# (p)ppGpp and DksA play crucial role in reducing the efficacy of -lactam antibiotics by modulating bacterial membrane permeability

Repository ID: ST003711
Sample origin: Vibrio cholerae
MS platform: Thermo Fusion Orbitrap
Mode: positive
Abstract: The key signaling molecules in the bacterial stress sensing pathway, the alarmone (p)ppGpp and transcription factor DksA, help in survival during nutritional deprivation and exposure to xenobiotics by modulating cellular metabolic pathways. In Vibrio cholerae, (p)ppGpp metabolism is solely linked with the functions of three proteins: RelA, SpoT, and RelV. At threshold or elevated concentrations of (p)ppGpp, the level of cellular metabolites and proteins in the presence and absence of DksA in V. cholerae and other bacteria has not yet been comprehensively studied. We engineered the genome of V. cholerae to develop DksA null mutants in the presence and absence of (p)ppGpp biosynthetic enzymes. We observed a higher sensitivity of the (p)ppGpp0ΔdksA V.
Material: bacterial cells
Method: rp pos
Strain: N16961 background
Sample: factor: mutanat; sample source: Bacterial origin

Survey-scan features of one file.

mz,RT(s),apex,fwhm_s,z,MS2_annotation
165.091,213,4.1e4,12,-,
239.198,220,3.6e5,126,-,
380.112,222,1.8e5,9,1,
169.047,224,7.0e4,5,-,
261.145,226,7.9e4,5,-,
526.641,226,4.1e4,12,2,
268.104,228,4.7e6,7,1,
136.062,228,8.1e4,7,-,
139.112,229,2.0e5,193,-,C9H15O+
194.118,231,1.1e5,25,1,
372.106,233,6.1e4,197,-,
269.088,235,4.8e6,7,1,
537.170,235,4.1e6,7,1,
552.180,235,2.4e6,5,1,
247.129,235,2.2e5,7,1,C10H19N2O5+
285.096,235,1.4e5,7,-,
252.109,235,1.2e5,5,-,C10H14N5O3+
270.085,235,7.3e4,7,-,
284.099,236,8.4e6,7,1,C10H14N5O5+
152.057,236,1.5e6,7,-,
567.191,236,4.1e5,7,-,
559.150,236,2.9e5,9,1,
291.070,238,3.9e5,11,1,
306.081,238,1.8e5,7,1,
574.161,238,1.8e5,7,-,
307.044,238,4.7e4,11,-,
153.127,242,3.1e5,197,-,
375.115,244,2.7e5,7,-,
362.156,244,1.7e5,5,-,
121.086,244,5.4e4,191,-,
268.104,245,1.4e5,7,-,2'-Deoxyguanosine; C10H13N5O4 [M+H]+
480.128,245,5.6e4,12,1,C17H26N3O11S+
290.086,245,4.4e4,5,-,C10H13N5NaO4+
275.075,247,1.5e5,7,-,
163.977,249,7.3e4,316,-,
195.123,249,4.9e4,11,-,
217.155,254,7.0e4,5,-,C10H21N2O3+
356.120,256,4.5e4,14,1,C13H18N5O7+
263.070,258,5.7e5,7,1,C9H15N2O5S+
285.083,258,3.0e5,5,-,
307.065,258,2.1e5,5,-,
153.041,258,9.0e4,5,-,
597.678,259,5.9e5,9,2,
608.669,259,2.1e5,7,2,
619.660,259,9.0e4,7,2,
808.357,259,5.0e4,5,1,
616.652,259,4.8e4,9,2,
573.191,263,1.7e6,5,1,
276.108,263,1.7e6,7,1,C11H18NO7+
298.090,263,1.0e6,9,1,C11H17NNaO7+
318.166,263,1.0e5,9,1,C13H24N3O6+
314.064,263,6.6e4,7,-,
321.166,263,5.7e4,5,-,C13H25N2O7+
320.072,263,4.7e4,7,-,
186.076,263,4.6e4,12,-,
437.177,263,4.4e4,7,-,
360.060,263,4.4e4,7,-,
737.320,263,4.2e4,9,-,
166.086,267,3.6e6,7,1,
120.081,268,5.5e5,7,-,C8H10N+
348.177,268,7.3e4,7,-,C14H26N3O7+
188.068,268,4.8e4,7,-,
298.115,274,1.2e5,7,-,
288.192,274,1.1e5,5,1,C13H26N3O4+
808.357,275,1.2e5,7,1,
404.682,275,6.6e4,7,-,
367.641,275,3.9e4,7,2,
463.240,277,9.5e4,7,-,C19H35N4O9+
525.183,279,1.3e5,7,1,
219.134,279,7.2e4,5,-,
243.183,281,9.7e4,7,-,
648.272,284,1.0e6,7,1,C26H42N5O14+
261.145,286,1.8e5,12,1,
260.161,288,1.0e5,7,-,C11H22N3O4+
255.059,291,1.2e5,20,1,C8H12N2NaO6+
203.139,291,5.2e4,5,-,
233.077,291,4.9e4,20,-,
302.196,293,4.2e5,7,-,
220.118,295,2.4e5,5,-,pantothenic acid; C9H17NO5 [M+H]+
242.100,295,1.5e5,5,-,
327.094,295,7.0e4,5,-,
189.123,295,4.6e4,7,-,C8H17N2O3+
233.150,297,1.8e5,5,-,
209.042,297,9.3e4,5,-,
169.049,297,6.1e4,9,-,C8H9O4+
497.116,297,6.0e4,5,2,
243.183,300,2.1e5,7,2,
664.172,302,5.0e4,5,-,
332.182,302,4.5e4,7,-,
318.166,302,4.2e4,9,-,
360.213,304,4.4e4,5,-,C16H30N3O6+
456.046,304,4.0e4,9,-,
326.110,307,2.7e6,7,1,
348.092,307,4.8e5,7,-,
152.057,307,1.2e5,5,-,
364.065,307,5.5e4,5,-,
581.759,309,4.0e4,9,2,
311.099,311,1.9e6,7,1,C12H15N4O6+
719.310,311,1.5e6,7,1,
333.081,311,5.9e5,5,1,C12H14N4NaO6+
137.046,311,1.5e5,5,-,
534.277,311,1.5e5,7,-,C22H40N5O10+
231.170,311,1.2e5,7,-,
349.055,311,6.7e4,7,-,
229.155,313,1.6e5,9,1,
302.208,316,1.3e5,7,1,
730.243,316,8.4e4,7,1,
487.288,316,6.4e4,5,-,C21H39N6O7+
365.625,316,5.5e4,7,2,
221.170,318,7.5e4,9,2,
149.003,320,9.2e4,259,-,
205.097,327,4.9e5,7,1,Tryptophan; C11H12N2O2 [M+H]+
188.071,327,1.6e5,5,-,
311.099,327,6.1e4,7,-,
231.170,329,8.7e4,7,-,
300.138,329,5.4e4,5,-,
293.191,330,4.6e4,7,2,
403.128,330,4.1e4,278,-,
549.078,332,1.8e5,9,2,
728.227,332,7.2e4,9,1,
239.149,332,4.0e4,9,-,
473.254,334,8.6e4,7,1,
261.131,334,4.9e4,9,-,
298.097,336,7.4e5,7,1,5'-methylthioadenosine; C11H15N5O3S [M+H]+
139.112,338,2.6e5,296,-,C9H15O+
174.022,339,9.6e4,9,1,C6H8NO3S+
231.043,339,5.4e4,9,-,
196.004,339,4.0e4,9,-,
362.192,341,6.7e4,7,-,C15H28N3O7+
296.136,346,1.1e6,9,1,
396.544,346,1.0e5,9,-,
137.133,348,5.0e5,330,-,
316.212,348,1.0e5,5,-,C16H30NO5+
300.192,348,5.1e4,9,1,C14H26N3O4+
231.170,350,3.8e5,7,1,C11H23N2O3+
371.217,352,2.9e5,9,3,
556.322,352,8.4e4,11,2,
125.039,352,5.6e4,202,-,
786.164,364,6.8e4,7,-,
316.223,364,6.6e4,7,-,C15H30N3O4+
346.197,366,1.0e6,7,1,
305.157,366,4.9e4,7,-,
368.179,366,4.2e4,7,-,
316.223,375,4.7e4,7,-,C15H30N3O4+
447.209,384,6.0e4,5,2,
417.549,387,9.3e4,7,2,
349.183,394,5.2e4,7,-,
344.228,394,5.1e4,7,-,C14H34NO8+
457.112,396,2.4e5,7,-,flavin mononucleotide; C17H21N4O9P [M+H]+
245.186,403,4.1e5,9,1,
558.314,403,4.6e4,7,1,C25H44N5O9+
414.897,407,6.2e4,11,3,
541.280,407,4.9e4,7,2,
392.218,409,9.8e4,7,-,
132.958,412,6.3e4,234,-,
359.229,417,9.5e4,5,-,C16H31N4O5+
238.099,419,6.3e4,5,-,C13H16ClNO [M+H]+
245.186,421,4.1e4,9,-,
377.146,428,1.5e5,5,-,Riboflavin; C17H20N4O6 [M+H]+
332.218,428,5.2e4,9,1,
399.128,428,5.2e4,5,-,
340.260,428,4.3e4,7,-,
360.213,433,1.3e6,7,1,C16H30N3O6+
382.195,433,5.3e4,7,-,C16H29N3NaO6+
437.236,435,5.8e4,7,-,
446.261,435,5.3e4,5,-,
443.766,437,2.6e5,7,2,
432.281,437,5.5e4,7,-,
330.239,444,5.2e4,11,-,
239.089,448,8.0e4,7,-,
87.081,451,1.1e5,140,-,
241.068,455,1.4e5,7,-,
236.113,455,4.9e4,7,-,
159.065,455,4.4e4,7,-,
342.239,456,4.2e4,9,1,
231.170,458,7.8e4,9,-,C11H23N2O3+
525.288,458,5.4e4,7,-,
182.190,460,4.0e4,7,-,
262.074,462,8.6e4,7,-,C10H16NO5S+
284.056,462,6.5e4,7,-,
360.213,465,5.2e4,7,1,
547.332,467,4.3e4,5,-,
569.314,467,4.2e4,7,-,
111.081,469,8.5e4,21,1,C7H11O+
875.436,469,4.2e4,7,-,
475.326,469,4.1e4,5,-,
374.229,471,1.0e5,9,1,
199.094,471,8.9e4,11,1,
175.036,474,5.2e4,18,-,C6H11N2S2+
197.018,474,4.5e4,16,-,
611.197,476,4.8e4,7,-,
662.914,476,3.9e4,11,2,
487.219,485,2.2e5,9,1,C24H31N4O7+
218.211,487,1.8e5,5,-,
321.131,488,1.3e5,9,-,
167.104,488,4.7e4,7,-,
84.960,492,1.2e5,468,-,
142.123,492,6.5e4,20,-,C8H16NO+
241.204,492,5.2e4,9,2,
304.248,494,8.6e4,18,1,C16H34NO4+
